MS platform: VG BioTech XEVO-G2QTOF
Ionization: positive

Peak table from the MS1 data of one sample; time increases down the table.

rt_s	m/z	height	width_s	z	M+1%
285	153.127	1.7e2	3	-	-
285	439.196	1.4e2	1	-	-
285	125.093	1.1e2	5	-	-
285	191.143	2.6e2	4	-	-
285	692.228	1.7e2	7	-	-
286	634.230	2.3e2	5	-	-
286	877.567	1.2e2	6	-	-
286	251.162	1.1e2	3	-	-
287	509.180	1.4e2	5	-	-
288	777.244	2.3e2	5	-	-
288	661.242	1.5e2	3	-	-
288	186.960	1.3e2	7	-	-
289	663.248	2.8e2	3	-	-
289	130.962	2.4e2	4	-	-
289	662.264	1.6e2	6	-	-
289	444.595	3.1e2	5	-	-
289	111.522	1.3e2	8	-	-
290	837.272	3.4e2	5	-	-
290	444.098	2.4e2	2	-	-
290	207.157	2.3e2	4	-	-
290	229.137	1.1e2	3	-	-
290	245.113	1.7e2	4	-	-
290	820.313	1.3e2	4	-	-
290	691.235	1.1e2	4	-	-
291	110.022	2.7e2	8	-	-
291	169.975	2.0e2	11	-	-
292	449.103	2.0e2	6	-	-
292	184.985	1.4e2	13	-	-
292	543.770	1.1e2	3	-	-
293	171.992	2.4e2	12	-	-
293	195.992	1.3e2	5	-	-
293	457.203	1.1e2	5	-	-
294	527.189	1.6e2	4	-	-
294	359.281	1.3e2	3	-	-
295	609.169	3.2e2	4	-	-
295	501.220	1.1e2	3	-	-
296	618.236	1.4e2	2	-	-
296	90.507	1.0e2	5	-	-
296	457.212	2.6e2	5	-	-
296	428.198	1.5e2	1	-	-
296	483.201	1.3e2	1	-	-
296	142.121	2.2e2	1	-	-
296	157.999	1.5e2	3	-	-
296	527.181	1.1e2	3	-	-
296	611.188	1.0e2	2	-	-
296	163.043	1.9e2	2	-	-
296	199.989	1.1e2	6	-	-
296	649.211	2.4e2	1	-	-
296	128.950	2.4e2	6	-	-
296	209.155	1.4e2	2	-	-
296	184.991	1.0e2	1	-	-
296	167.106	1.0e2	4	-	-
297	527.199	1.6e2	2	-	-
297	288.121	1.2e2	1	-	-
297	555.192	1.3e2	2	-	-
297	112.519	1.1e2	1	-	-
297	141.957	1.4e2	2	-	-
297	483.198	1.8e2	1	-	-
297	761.255	1.3e2	2	-	-
298	509.183	2.1e2	2	-	-
298	836.260	2.1e2	2	-	-
298	199.986	2.1e2	2	-	-
298	130.049	1.3e2	1	-	-
298	211.168	1.0e2	2	-	-
298	836.291	2.1e2	2	-	-
298	195.141	1.6e2	2	-	-
299	621.262	1.5e2	2	-	-
299	153.131	1.2e2	2	-	-
299	511.196	1.0e2	2	-	-
299	620.244	2.1e2	1	-	-
299	130.967	2.7e2	3	-	-
299	149.929	1.7e2	2	-	-
299	190.958	1.4e2	4	-	-
299	835.259	2.3e2	2	-	-
300	154.991	1.6e2	4	-	-
300	806.305	1.3e2	1	-	-
300	835.270	3.1e2	2	-	-
300	130.051	1.6e2	2	-	-
300	195.136	1.4e2	5	-	-
300	171.137	1.1e2	1	-	-
300	171.989	1.4e2	2	-	-
300	90.506	1.3e2	3	-	-
300	609.181	1.2e2	2	-	-
300	449.109	2.4e2	1	-	-
300	130.009	1.1e2	1	-	-
301	153.126	2.2e2	1	-	-
301	159.964	1.2e2	1	-	-
301	191.145	1.1e2	2	-	-
301	130.970	3.5e2	2	-	-
301	805.299	2.2e2	1	-	-
301	102.034	1.4e2	2	-	-
301	188.957	1.5e2	3	-	-
301	806.330	1.3e2	2	-	-
301	209.154	1.4e2	2	-	-
301	153.010	1.2e2	1	-	-
301	99.080	1.1e2	3	-	-
301	155.105	1.6e2	2	-	-
302	147.929	1.6e2	0	-	-
302	89.505	1.4e2	1	-	-
302	648.198	1.3e2	1	-	-
302	113.965	1.3e2	2	-	-
302	125.096	1.0e2	1	-	-
302	182.985	1.7e2	6	-	-
302	195.140	1.2e2	1	-	-
302	171.993	2.5e2	1	-	-
302	224.164	1.2e2	3	-	-
302	148.061	1.0e2	2	-	-
302	169.979	2.7e2	4	-	-
302	158.002	2.0e2	3	-	-
302	565.210	1.5e2	7	-	-
302	184.985	1.4e2	2	-	-
302	199.987	1.2e2	1	-	-
302	284.122	1.8e2	2	-	-
302	211.134	1.2e2	4	-	-
302	142.119	1.0e2	1	-	-
303	689.236	2.0e2	2	-	-
303	123.118	1.3e2	1	-	-
303	586.236	1.5e2	5	-	-
303	139.112	1.4e2	4	-	-
304	763.126	2.5e2	6	-	-
304	1169.368	1.9e2	4	-	-
304	142.124	1.5e2	12	-	-
304	181.122	1.4e2	5	-	-
304	604.263	1.2e2	5	-	-
304	355.107	1.0e2	6	-	-
306	183.137	1.3e2	4	-	-
307	191.146	3.1e2	5	-	-
307	511.201	2.0e2	6	-	-
307	761.131	1.6e2	6	-	-
308	254.154	1.9e2	8	-	-
309	562.410	1.7e2	5	-	-
309	209.157	1.0e2	8	-	-
310	820.301	3.4e2	6	-	-
310	663.122	2.8e2	7	-	-
310	130.049	1.1e2	8	-	-
311	314.138	2.3e2	6	-	-
311	1017.367	2.2e2	7	-	-
311	209.150	1.3e2	9	-	-
311	512.201	1.2e2	4	-	-
311	188.958	1.1e2	6	-	-
312	581.200	1.9e2	6	-	-
312	182.982	1.0e2	7	-	-
314	130.965	2.4e2	11	-	-
314	128.952	2.1e2	10	-	-
314	663.104	1.8e2	7	-	-
314	142.120	1.4e2	10	-	-
314	154.988	1.1e2	6	-	-
314	102.034	1.2e2	6	-	-
315	491.179	3.1e2	4	-	-
315	527.201	1.1e2	8	-	-
315	765.127	1.0e2	9	-	-
316	186.957	2.0e2	4	-	-
316	199.990	1.5e2	5	-	-
317	110.022	2.9e2	3	-	-
317	610.154	2.4e2	2	-	-
317	163.038	1.8e2	8	-	-
318	211.131	1.2e2	10	-	-
318	595.183	1.0e2	8	-	-
319	747.132	3.3e2	7	-	-
319	573.144	2.2e2	6	-	-
319	703.101	1.8e2	7	-	-
319	1119.364	1.2e2	5	-	-
319	647.122	1.2e2	7	-	-
319	449.197	1.1e2	5	-	-
320	529.218	3.2e2	6	-	-
320	594.148	2.6e2	6	-	-
320	155.105	2.4e2	12	-	-
320	594.170	2.3e2	7	-	-
320	512.189	2.2e2	8	-	-
320	630.292	2.1e2	6	-	-
320	761.242	1.9e2	5	-	-
320	737.327	1.2e2	5	-	-
320	632.188	1.2e2	9	-	-
322	453.260	2.0e2	6	-	-
322	737.348	1.9e2	5	-	-
322	650.184	1.6e2	6	-	-
322	188.956	1.3e2	6	-	-
323	167.139	2.1e2	6	-	-
323	553.224	2.0e2	6	-	-
323	646.280	1.3e2	2	-	-
323	581.203	1.2e2	4	-	-
323	761.259	2.9e2	2	-	-
323	167.143	2.9e2	2	-	-
323	619.277	1.9e2	7	-	-
323	149.134	1.2e2	2	-	-
324	185.154	3.2e2	3	-	-
324	579.171	1.2e2	2	-	-
324	224.164	1.1e2	5	-	-
325	579.198	2.0e2	2	-	-
325	649.397	1.7e2	2	-	-
325	613.197	2.3e2	2	-	-
325	649.419	2.1e2	2	-	-
325	171.992	1.1e2	3	-	-
325	186.955	2.0e2	5	-	-
325	154.987	1.4e2	3	-	-
325	583.207	1.0e2	2	-	-
326	592.170	2.4e2	2	-	-
326	130.008	1.3e2	2	-	-
326	110.020	3.3e2	4	-	-
326	128.950	2.5e2	3	-	-
326	648.427	1.9e2	2	-	-
326	481.220	2.9e2	3	-	-
327	169.977	2.5e2	21	-	-
327	184.983	1.4e2	10	-	-
327	659.383	1.3e2	2	-	-
327	130.964	1.9e2	2	-	-
327	557.135	1.4e2	1	-	-
327	545.204	2.6e2	3	-	-
327	155.108	1.8e2	7	-	-
327	148.061	1.1e2	2	-	-
327	494.305	2.8e2	2	-	-
327	309.012	1.9e2	2	-	-
327	440.213	1.2e2	2	-	-
328	130.966	3.2e2	2	-	-
328	112.018	2.4e2	5	-	-
328	90.504	1.9e2	1	-	-
328	139.113	1.4e2	3	-	-
328	186.952	1.1e2	2	-	-
328	638.188	2.2e2	2	-	-
328	137.132	2.2e2	3	-	-
328	471.214	1.0e2	2	-	-
329	167.141	1.6e2	3	-	-
329	355.100	1.1e2	6	-	-
329	171.138	1.1e2	11	-	-
329	593.160	2.8e2	5	-	-
331	530.194	2.8e2	6	-	-
331	761.132	2.3e2	7	-	-
331	737.109	1.6e2	7	-	-
331	147.930	1.4e2	14	-	-
333	225.148	1.9e2	7	-	-
333	188.962	1.2e2	10	-	-
333	809.101	1.0e2	8	-	-
333	745.159	2.2e2	5	-	-
333	481.190	1.2e2	7	-	-
333	169.123	1.0e2	15	-	-
335	139.112	2.1e2	10	-	-
335	569.233	1.6e2	4	-	-
335	525.267	2.5e2	5	-	-
335	763.149	2.3e2	11	1	19
335	153.129	2.1e2	3	-	-
336	465.191	2.2e2	4	-	-
336	608.168	1.5e2	4	-	-
337	674.215	1.8e2	5	-	-
337	237.148	1.5e2	4	-	-
337	483.194	1.1e2	3	-	-
337	579.194	2.6e2	4	-	-
339	579.182	2.2e2	6	-	-
339	102.033	1.7e2	5	-	-
339	149.932	1.4e2	7	-	-
339	111.522	1.4e2	3	-	-
339	223.986	1.3e2	3	-	-
339	188.196	2.1e2	1	-	-
339	169.979	2.0e2	7	-	-
340	607.141	2.6e2	2	-	-
340	171.146	1.4e2	4	-	-
340	171.994	1.1e2	6	-	-
340	188.201	2.2e2	2	-	-
340	567.220	1.5e2	2	-	-
340	163.036	1.4e2	1	-	-
340	158.002	1.3e2	2	-	-
340	1290.166	2.7e2	2	-	-
340	142.120	1.8e2	4	-	-
340	163.041	1.7e2	2	-	-
340	1290.835	1.6e2	2	-	-
340	154.989	1.1e2	8	-	-
340	184.983	2.0e2	2	-	-
340	199.992	1.3e2	2	-	-
340	224.161	1.2e2	4	-	-
340	967.638	1.1e2	2	-	-
340	139.107	1.1e2	3	-	-
341	128.951	2.1e2	7	-	-
341	99.081	1.1e2	9	-	-
341	545.217	3.1e2	3	-	-
341	130.966	2.4e2	8	-	-
341	190.959	1.7e2	1	-	-
341	566.150	1.6e2	3	-	-
341	209.156	1.2e2	4	-	-
341	459.165	1.0e2	3	-	-
342	481.186	1.3e2	4	-	-
342	333.085	2.8e2	5	-	-
342	637.323	2.6e2	4	-	-
342	539.199	2.5e2	2	-	-
342	574.274	1.3e2	4	-	-
342	572.249	1.9e2	3	-	-
342	186.956	1.9e2	10	-	-
342	549.201	1.8e2	4	-	-
342	295.597	1.4e2	2	-	-
342	643.242	1.1e2	3	-	-
343	312.572	1.8e2	3	-	-
343	512.186	3.3e2	3	1	32
343	493.189	3.2e2	4	-	-
343	209.158	1.3e2	3	-	-
343	303.580	1.2e2	3	-	-
344	549.222	3.1e2	4	-	-
344	638.330	1.1e2	4	-	-
344	595.186	2.2e2	3	-	-
344	130.050	1.0e2	4	-	-
344	325.092	2.6e2	4	-	-
344	602.320	1.1e2	2	-	-
345	157.121	2.0e2	4	-	-
345	182.981	1.6e2	3	-	-
345	139.988	1.1e2	6	-	-
345	548.196	1.9e2	2	-	-
345	544.216	1.3e2	1	-	-
345	169.972	1.1e2	6	-	-
345	546.241	1.4e2	2	-	-
346	142.124	2.4e2	4	-	-
346	717.310	1.5e2	3	1	60
346	190.957	1.4e2	3	-	-
346	154.993	1.3e2	4	-	-
346	606.251	1.2e2	4	-	-
346	504.204	2.6e2	4	-	-
346	691.230	1.4e2	2	-	-
346	156.992	1.1e2	4	-	-
346	395.330	1.1e2	4	-	-
346	169.976	2.7e2	1	-	-
346	690.204	1.6e2	3	-	-
347	128.950	1.6e2	4	-	-
348	142.120	2.7e2	4	-	-
348	163.037	2.3e2	3	-	-
349	614.225	2.2e2	5	-	-
349	158.000	1.3e2	3	-	-
349	188.959	1.0e2	11	-	-
349	199.989	1.0e2	4	-	-
349	91.504	1.0e2	7	-	-
349	182.984	1.2e2	4	-	-
349	481.222	1.7e2	3	-	-
350	130.966	2.1e2	2	-	-
350	579.187	1.6e2	5	-	-
350	171.992	1.8e2	3	-	-
351	111.520	1.9e2	3	-	-
351	729.171	1.2e2	4	-	-
352	749.126	2.9e2	7	-	-
352	153.127	2.6e2	8	-	-
352	493.184	1.8e2	5	-	-
352	501.206	1.2e2	7	-	-
352	509.193	1.2e2	7	-	-
352	750.113	1.2e2	8	-	-
353	747.125	3.4e2	7	-	-
353	213.150	1.4e2	8	-	-
353	528.208	1.3e2	8	-	-
354	1218.304	3.5e2	7	-	-
354	1219.328	3.2e2	3	-	-
354	651.176	3.1e2	7	-	-
354	1122.345	1.7e2	6	-	-
354	465.189	1.1e2	6	-	-
355	612.156	3.5e2	8	1	47
355	169.082	1.0e2	7	-	-
357	745.132	1.6e2	8	-	-
357	652.199	1.5e2	5	-	-
357	644.382	1.4e2	7	-	-
357	748.128	1.3e2	9	-	-
357	909.462	1.1e2	4	-	-
358	184.984	1.4e2	2	-	-
358	643.373	1.1e2	7	-	-
358	650.208	1.7e2	2	-	-
359	223.987	1.5e2	3	-	-
359	565.193	1.1e2	2	-	-
359	163.037	1.6e2	5	-	-
360	318.676	1.3e2	3	-	-
360	662.266	1.6e2	4	-	-
360	154.989	1.4e2	3	-	-
360	545.189	1.2e2	3	-	-
360	749.136	1.1e2	2	-	-
360	1082.749	1.1e2	2	-	-
360	153.127	1.5e2	2	-	-
360	102.034	1.4e2	2	-	-
360	171.135	1.3e2	15	-	-
360	512.194	1.1e2	3	-	-
362	483.212	3.3e2	2	-	-
362	303.563	2.0e2	3	-	-
362	90.504	1.9e2	3	-	-
362	151.111	2.2e2	4	-	-
362	128.952	1.4e2	6	-	-
363	563.210	3.4e2	4	-	-
363	1082.468	1.7e2	5	-	-
363	611.166	1.2e2	2	-	-
363	142.126	1.3e2	3	-	-
364	195.995	1.4e2	4	-	-
364	610.180	1.3e2	4	-	-
364	91.506	1.6e2	3	-	-
364	133.101	1.5e2	5	-	-
364	155.070	1.3e2	4	-	-
364	1083.036	1.2e2	6	-	-
364	113.016	1.0e2	7	-	-
365	111.522	2.6e2	3	-	-
366	1082.612	1.8e2	4	-	-
366	182.987	1.7e2	4	-	-
366	190.957	1.5e2	6	-	-
366	171.995	1.6e2	3	-	-
366	186.954	2.3e2	3	-	-
366	158.002	2.2e2	4	-	-
366	184.984	3.0e2	6	-	-
366	1082.315	1.4e2	2	-	-
366	156.988	1.2e2	1	-	-
366	139.986	1.7e2	6	-	-
366	622.206	1.0e2	1	-	-
367	1083.181	2.3e2	2	-	-
367	148.059	1.3e2	5	-	-
367	169.980	1.4e2	3	-	-
